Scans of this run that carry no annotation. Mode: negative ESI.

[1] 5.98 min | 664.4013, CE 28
57.9760|10  61.9883|6  98.0073|15  113.0182|5  124.0103|61  125.0182|57  140.0052|36  141.0133|27
167.9998|2  217.0446|2  255.2328|6  259.0915|26  275.0863|100  276.0902|6  303.0814|27  362.1549|19

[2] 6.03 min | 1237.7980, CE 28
98.0071|19  124.0104|47  125.0182|52  126.9366|5  140.0055|43  141.0132|31  213.1804|25  237.2008|6
259.0916|30  275.0865|100  276.0901|7  300.9616|16  303.0820|42  361.0898|7  362.1555|36  382.4240|5
552.0900|5

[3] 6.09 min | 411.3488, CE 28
57.0346|2  59.0141|8  61.9882|1  73.0288|3  83.0500|2  85.0296|1  87.0088|3  155.0347|2
255.2334|9  283.2437|2  327.2322|6  349.3096|2  349.3484|5  365.3442|11  367.3220|4  393.3396|19
394.3391|2  411.3527|100

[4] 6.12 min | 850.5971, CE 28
59.0141|3  229.1964|3  242.0801|3  283.2664|100  284.2705|5  327.2338|58  328.2376|4  508.3415|74
509.3440|6

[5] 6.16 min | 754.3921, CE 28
57.0350|4  59.0141|6  84.9388|4  87.0089|3  99.0455|3  99.9261|54  100.9339|43  115.9210|24
116.9289|25  142.9441|3  146.8987|2  164.0720|10  255.2338|6  283.2665|8  409.1491|5  426.3025|19
427.1589|100  428.1622|11

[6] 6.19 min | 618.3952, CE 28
57.9759|11  61.9883|2  98.0073|13  113.0183|6  124.0104|52  125.0182|47  140.0053|45  141.0132|31
217.0439|5  255.2335|8  259.0913|26  275.0864|100  276.0895|5  303.0819|13  362.1562|3

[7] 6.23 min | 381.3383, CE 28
381.2213|1  381.3384|100  381.4307|1  381.4527|1

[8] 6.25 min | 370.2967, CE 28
59.0141|27  87.0087|61  112.9859|73  113.0250|55  213.8452|100  300.9502|39  308.3035|32

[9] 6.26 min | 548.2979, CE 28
61.9880|3  196.0387|2  214.0484|2  283.2648|100  284.2679|6  397.3336|2  480.3111|35  481.3136|3
548.2955|13

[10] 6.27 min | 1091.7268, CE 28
78.9587|2  224.0696|10  242.0802|2  283.2647|100  284.2681|6  508.3414|64  509.3462|5  568.3622|46
569.3652|4

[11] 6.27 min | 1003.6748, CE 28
214.0485|2  283.2647|100  284.2683|7  480.3100|65  481.3134|6

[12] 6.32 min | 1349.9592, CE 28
168.0421|2  224.0692|11  242.0790|2  259.2431|5  283.2646|100  284.2672|7  300.9606|6  303.2336|51
304.2367|3  508.3409|63  509.3446|5  826.5998|53  827.6078|9

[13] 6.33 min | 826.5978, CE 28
59.0142|3  78.9587|4  152.9966|3  168.0435|2  224.0696|10  255.2333|8  259.2430|6  283.2647|100
284.2679|6  303.2337|89  304.2373|6  508.3412|76  509.3443|6  826.6002|7

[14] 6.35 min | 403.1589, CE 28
57.0349|4  59.0143|4  83.9310|3  84.9388|7  87.0090|5  97.0662|3  99.9262|100  100.9340|42
115.9211|21  116.9290|69  127.9578|6  142.9447|2  171.9473|3  213.1647|2  253.0185|4  385.1480|6
399.1286|4  403.1576|99

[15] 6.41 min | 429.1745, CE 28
59.0140|3  84.9387|8  87.0091|5  99.9262|100  100.9261|4  100.9338|26  115.9212|16  116.9289|72
117.9291|2  255.2347|2  281.0485|2  300.9639|3  393.1517|3  411.1625|4  425.1439|6  429.1738|99

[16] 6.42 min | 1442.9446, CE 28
140.0125|2  196.0378|8  283.2646|100  284.2668|6  300.9495|4  300.9895|2  480.3099|100  481.3112|7

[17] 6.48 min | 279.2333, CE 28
279.1390|1  279.2335|100  279.2907|1  279.3069|1

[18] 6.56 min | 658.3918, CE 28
61.9882|11  84.9388|2  99.9261|14  100.9338|6  115.9211|4  116.9290|22  255.2338|2  283.2657|8
317.1586|2  335.1684|2  361.1489|3  379.1591|100  380.1606|11  480.3059|2  658.3831|4

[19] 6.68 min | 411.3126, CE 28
255.2332|100  256.2365|5  393.3397|4

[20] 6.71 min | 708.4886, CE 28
57.0349|1  59.0141|1  61.9882|2  177.1170|1  177.1348|1  215.2586|1  255.2343|1  708.4887|100

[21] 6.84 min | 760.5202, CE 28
61.9882|12  78.9586|5  140.0126|4  196.0390|4  209.1193|5  249.1869|16  255.2332|39  255.2631|3
256.2368|3  275.1665|5  281.2141|5  283.2654|6  293.1764|53  294.1805|4  307.1933|2  325.2030|35
700.4565|8  760.5144|100

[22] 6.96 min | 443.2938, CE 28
57.0348|27  59.0141|29  68.9952|32  87.0088|35  112.9856|74  300.9712|100

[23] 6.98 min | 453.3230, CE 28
57.0347|3  59.0140|10  87.0087|4  107.0941|3  112.9859|3  255.2333|10  300.9797|6  341.3105|3
391.3963|59  407.3947|3  409.3692|3  435.3855|100  436.3882|6

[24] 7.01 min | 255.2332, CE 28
255.1526|1  255.2333|100  255.2970|1

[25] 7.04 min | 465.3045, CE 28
96.9604|10  465.3048|100

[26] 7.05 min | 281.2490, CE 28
213.9890|1  281.2491|100

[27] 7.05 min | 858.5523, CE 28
78.9587|24  152.9961|20  167.1080|31  168.0429|7  224.0686|7  235.1343|5  255.2335|76  279.2334|38
281.2497|16  283.2650|34  293.2118|10  300.9704|7  335.2245|18  347.2596|25  771.4832|6  798.5303|100
799.5397|13  824.5455|13

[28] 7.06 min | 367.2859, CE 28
73.0286|1  98.0012|4  129.0196|2  213.0278|2  300.9800|1  305.2847|2  323.2961|31  323.3326|2
324.2976|2  349.2743|3  367.2834|100

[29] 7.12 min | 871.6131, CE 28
96.9604|23  465.3049|100  466.3085|11

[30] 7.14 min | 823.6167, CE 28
96.9604|23  255.2327|2  465.3050|100  466.3085|14

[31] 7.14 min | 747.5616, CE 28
57.0350|5  83.9608|4  96.9604|32  171.1020|8  185.1180|5  255.2328|31  256.2362|12  283.2659|8
300.9406|5  300.9752|7  311.2231|11  312.2237|9  465.1185|5  465.3040|100  466.3073|16  701.7857|5

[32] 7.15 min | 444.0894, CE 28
160.8428|3  162.8395|100  444.0880|90

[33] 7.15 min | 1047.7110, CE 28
96.9604|22  465.3049|100  466.3080|15  467.3055|4

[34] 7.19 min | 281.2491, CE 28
245.1041|1  281.2492|100

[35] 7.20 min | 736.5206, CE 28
184.1246|1  736.5205|100

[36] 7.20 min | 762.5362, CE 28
255.2331|1  281.2480|1  762.5361|100

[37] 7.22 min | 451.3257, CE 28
255.2331|1  281.2496|1  300.9616|2  323.1677|1  407.3899|1  409.3725|1  415.3290|1  451.3253|100

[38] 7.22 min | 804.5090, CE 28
78.9587|3  152.9960|2  215.2187|2  255.2335|10  281.2481|2  283.2643|3  311.2236|3  736.5204|100
737.5241|16  744.5233|3  804.5075|19

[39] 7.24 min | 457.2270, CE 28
73.0287|2  87.0089|5  99.9261|3  100.9339|100  101.9342|5  115.9211|79  116.9205|3  116.9286|9
154.9439|2  172.9553|15  283.2647|3  300.9496|3  383.1896|3  457.2273|47

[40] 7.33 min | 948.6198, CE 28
78.9587|23  125.0013|15  152.9963|16  281.2492|89  347.2598|100  348.2634|7  361.2766|7  365.2693|14
379.2865|16  417.2426|9  445.2738|6  783.5190|52  784.5243|9  809.5350|15  810.5468|6  854.5934|8
868.6093|79  869.6091|16

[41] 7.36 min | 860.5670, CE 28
78.9588|17  140.0119|8  152.9959|10  168.0431|8  223.1332|7  241.0117|8  255.2333|19  281.2493|95
283.2643|27  293.2126|34  337.2391|24  347.2600|100  365.2699|14  782.5361|12  800.5438|46  826.5607|55
827.5610|7  860.5580|24

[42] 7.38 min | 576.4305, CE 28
64.0479|2  64.0517|1  80.9647|1  144.1050|1  212.8237|5  223.9986|1  234.1434|1  300.9552|3
319.1931|1  336.1803|2  336.2225|20  337.2263|1  350.2382|9  378.2323|6  392.2479|2  470.9514|1
559.4755|1  576.4302|100

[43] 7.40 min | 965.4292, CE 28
78.9587|54  96.9603|15  99.9262|9  152.9961|44  163.8974|9  164.9053|12  178.8847|9  179.8925|27
180.9006|16  195.0070|9  196.8951|24  219.9232|10  235.9190|14  236.9260|21  547.1560|13  621.1934|9
947.4191|39  965.4280|100

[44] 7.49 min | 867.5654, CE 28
69.0337|10  78.9587|14  123.0816|6  152.9961|24  255.2334|50  256.2368|22  281.2229|7  283.2392|20
284.2460|7  285.2575|7  327.2337|48  328.2372|19  329.2490|68  330.2522|5  343.2300|7  806.5317|9
807.5397|100  808.5449|17

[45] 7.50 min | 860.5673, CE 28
78.9587|12  140.0119|7  196.0386|5  209.1186|14  255.2333|12  281.2493|55  283.2648|37  291.1972|21
293.2124|12  309.2089|9  347.2599|100  348.2627|6  365.2710|13  800.5450|56  801.5552|7  826.5616|59
827.5645|11  860.5642|21

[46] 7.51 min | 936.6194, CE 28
78.9587|23  152.9955|8  168.0437|20  185.1552|21  208.0739|7  224.0711|9  255.2332|100  293.1758|15
325.2021|25  347.2590|20  462.2999|18  480.3095|11  788.5083|13  828.5712|8  868.5256|29  876.5986|70
877.6089|14  936.6173|21

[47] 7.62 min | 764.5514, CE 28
84.9501|3  84.9565|1  85.0622|1  283.2641|1  300.9559|1  764.5518|100

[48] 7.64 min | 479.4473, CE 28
57.0348|1  119.8370|1  283.2656|2  300.9584|2  337.1866|1  351.2007|1  435.4623|2  479.4468|100

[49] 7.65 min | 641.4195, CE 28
57.0349|28  59.0143|34  61.9883|48  83.8792|18  97.0659|19  152.1029|18  255.2335|34  277.1223|56
283.2648|24  300.9690|64  489.9576|20  573.0336|19  641.4200|100

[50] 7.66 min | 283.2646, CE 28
239.2020|2  283.2647|100

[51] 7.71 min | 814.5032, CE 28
59.0141|6  78.9587|15  96.9701|3  134.9855|3  152.9962|32  194.0226|7  229.1969|3  250.0490|4
253.2177|100  254.2212|5  255.2341|4  283.2404|11  327.2340|25  389.2109|18  463.2264|3  504.2757|3
754.5038|4  814.5051|95

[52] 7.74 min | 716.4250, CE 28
61.9882|100

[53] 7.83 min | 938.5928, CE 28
78.9588|9  112.9859|6  168.0432|4  229.1964|4  283.2431|16  327.2339|32  479.2565|3  550.3305|5
568.3414|15  878.3774|2  878.5724|100  879.5733|21  938.5792|9

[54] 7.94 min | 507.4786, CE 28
126.8670|1  507.4789|100

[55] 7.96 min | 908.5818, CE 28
78.9587|14  128.9601|5  152.9960|9  229.1971|5  241.0119|11  279.2331|4  283.2424|26  300.9636|5
303.2344|7  304.2378|4  305.2493|13  306.2535|5  327.2338|56  328.2383|3  449.2464|3  538.3297|3
848.5607|100  849.5648|19

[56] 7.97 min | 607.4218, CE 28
59.0142|85  87.0096|9  217.2746|11  287.8711|9  521.2813|8  547.5090|100  548.5117|13  563.5407|24
607.4191|25

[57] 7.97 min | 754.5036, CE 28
59.0142|15  61.9881|8  69.0337|6  78.9587|11  115.0402|22  140.0121|13  196.0389|6  203.1805|6
255.2333|100  257.2284|13  279.2323|11  300.9733|20  301.2173|11  319.2293|29  452.2798|10  676.4814|7
688.0583|5  754.4991|86

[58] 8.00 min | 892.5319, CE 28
68.9949|13  78.9587|2  89.0246|7  112.9861|100  279.2329|8  280.2360|4  281.2503|6  300.9564|4
832.5540|13  833.5548|2  846.5677|2

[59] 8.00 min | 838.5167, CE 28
61.9882|7  78.9587|16  140.0118|6  168.0432|7  224.0691|8  253.2174|71  279.2337|47  280.2366|6
281.2494|29  283.2390|19  303.2339|19  304.2372|7  327.2343|43  347.2598|7  379.2863|74  778.5350|12
788.5247|100  789.5273|20

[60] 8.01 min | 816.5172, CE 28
59.0141|8  78.9587|12  96.9699|3  152.9961|26  194.0225|5  229.1964|3  250.0490|3  255.2333|100
256.2362|6  279.2331|4  283.2435|14  293.2136|4  327.2337|27  391.2264|19  463.2245|3  506.2906|4
756.5186|6  816.5211|86

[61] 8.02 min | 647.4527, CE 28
61.9882|16  185.1549|51  217.2731|15  269.2481|16  281.2480|13  289.2814|11  300.9449|11  647.4491|100

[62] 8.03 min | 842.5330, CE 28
59.0140|4  78.9586|13  96.9699|4  152.9961|28  176.0119|3  194.0226|5  229.1968|3  250.0491|4
255.2330|5  281.2491|100  282.2525|6  283.2433|12  327.2338|24  417.2423|16  463.2270|3  532.3042|3
782.5373|7  842.5359|86

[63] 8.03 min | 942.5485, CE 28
68.9949|19  112.9860|100  212.8317|2  279.2345|3  942.5600|3

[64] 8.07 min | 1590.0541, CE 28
140.0121|4  196.0380|3  253.2174|37  283.2432|11  327.2336|18  450.2622|4  760.4934|100  761.4965|8
810.5049|2  1590.0583|4

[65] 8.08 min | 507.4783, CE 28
126.8665|1  126.8780|1  300.9499|1  507.4789|100

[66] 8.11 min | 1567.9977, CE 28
152.9961|45  255.2332|100  256.2365|22  279.2328|6  283.2437|5  300.9792|7  327.2341|9  391.2268|14
392.2292|5  409.2365|9  719.4693|10  720.4686|7  761.4935|4  787.5097|8  788.5197|7  806.4996|68
807.5031|71  808.5046|4

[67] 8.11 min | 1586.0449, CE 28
152.9961|35  255.2332|84  256.2361|3  283.2437|2  327.2330|7  391.2265|15  409.2371|9  719.4669|11
806.4994|100  807.5013|12

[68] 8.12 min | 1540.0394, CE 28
140.0125|6  196.0372|4  229.1955|4  253.1888|3  253.2173|37  277.2174|3  279.2330|11  283.2428|9
300.9682|12  327.2338|18  450.2637|4  736.4989|5  760.4928|100  761.4975|12  786.5083|18  789.9963|3
1359.8020|3  1540.0494|4

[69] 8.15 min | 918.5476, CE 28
68.9949|21  112.9860|100  255.2321|3  279.2326|3  303.2332|3  918.5606|6

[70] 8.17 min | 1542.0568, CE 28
140.0123|7  196.0383|6  279.2333|46  280.2365|11  283.2436|11  284.2481|3  300.9609|6  303.2336|26
304.2364|7  327.2338|23  328.2372|7  476.2771|4  736.4934|3  737.4984|3  762.5088|3  786.5091|99
787.5126|100  788.5157|7

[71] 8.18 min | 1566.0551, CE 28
140.0125|5  196.0378|3  255.2326|3  279.2333|27  283.2434|8  300.9381|2  300.9808|5  303.2336|16
327.2333|14  476.2785|3  760.4946|10  786.5090|100  787.5125|9  1566.0704|3

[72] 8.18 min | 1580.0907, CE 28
168.0432|6  224.0695|6  253.2175|37  255.2332|36  257.2276|9  279.2332|100  280.2365|4  301.2180|35
303.2335|4  480.3109|4  740.5245|51  741.5270|5  764.5245|58  765.5257|6  800.5453|43  801.5500|5
824.5463|47  825.5514|6

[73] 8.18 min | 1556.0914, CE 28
168.0433|3  224.0701|3  253.2174|35  255.2331|2  279.2333|100  280.2370|6  740.5248|54  741.5292|5
800.5461|42  801.5504|6

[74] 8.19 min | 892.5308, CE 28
68.9949|27  78.9587|3  112.9860|100  217.2650|2  255.2326|4  283.2636|5  300.9722|3  323.1988|2
508.3404|2  832.5413|3  846.5670|5

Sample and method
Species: Mus musculus
MS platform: Thermo Q Exactive HF hybrid Orbitrap
Study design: Lipidomics of liver from wild-type and Cyp2c44 knockout mice on standard chow, testing whether loss of the epoxygenase changes hepatic lipid and fatty acid levels. Liver homogenates were analysed in positive and negative ionisation modes.
Material: liver
Medium: standard chow diet
Project: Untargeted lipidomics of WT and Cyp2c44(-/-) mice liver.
